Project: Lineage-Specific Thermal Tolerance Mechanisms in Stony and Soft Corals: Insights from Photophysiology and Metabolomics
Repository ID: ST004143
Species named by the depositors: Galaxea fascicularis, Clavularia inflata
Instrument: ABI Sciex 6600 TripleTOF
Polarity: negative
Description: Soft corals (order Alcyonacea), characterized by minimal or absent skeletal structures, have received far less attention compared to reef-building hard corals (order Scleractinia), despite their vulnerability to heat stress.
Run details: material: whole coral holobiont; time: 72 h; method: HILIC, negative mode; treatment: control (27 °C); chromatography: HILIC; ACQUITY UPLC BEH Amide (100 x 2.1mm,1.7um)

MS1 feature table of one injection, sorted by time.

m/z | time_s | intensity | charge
301.214 | 103 | 1.2e4 | 1
673.337 | 103 | 9.2e3 | 1
776.554 | 103 | 7.4e3 | -
325.083 | 103 | 4.6e3 | -
764.536 | 103 | 4.3e3 | -
805.556 | 103 | 3.8e3 | -
478.286 | 103 | 2.4e3 | -
154.050 | 103 | 2.4e3 | -
965.503 | 103 | 2.2e3 | -
698.331 | 103 | 2.2e3 | -
906.553 | 103 | 2.2e3 | -
327.230 | 103 | 2.0e3 | -
641.311 | 103 | 1.3e4 | 1
601.302 | 103 | 9.3e3 | 1
125.096 | 103 | 2.6e3 | -
653.314 | 103 | 2.0e3 | -
1020.548 | 104 | 2.7e4 | -
681.364 | 104 | 8.2e3 | -
983.564 | 104 | 6.1e3 | 1
583.304 | 104 | 5.3e3 | 1
267.144 | 104 | 4.9e3 | -
971.531 | 104 | 4.8e3 | 1
187.096 | 104 | 3.8e3 | -
339.140 | 104 | 3.6e3 | -
331.137 | 104 | 3.4e3 | -
397.127 | 104 | 2.9e3 | -
265.110 | 105 | 2.2e4 | -
930.599 | 105 | 1.1e4 | -
679.364 | 105 | 5.9e3 | -
177.039 | 105 | 4.5e3 | -
186.022 | 105 | 4.3e3 | -
724.345 | 105 | 4.1e3 | -
180.065 | 105 | 4.0e3 | -
807.483 | 105 | 3.7e3 | -
266.109 | 105 | 3.6e3 | -
254.015 | 105 | 2.8e3 | -
279.117 | 105 | 2.3e3 | -
277.106 | 105 | 2.2e4 | 1
585.208 | 105 | 2.0e4 | 1
391.208 | 105 | 7.4e3 | -
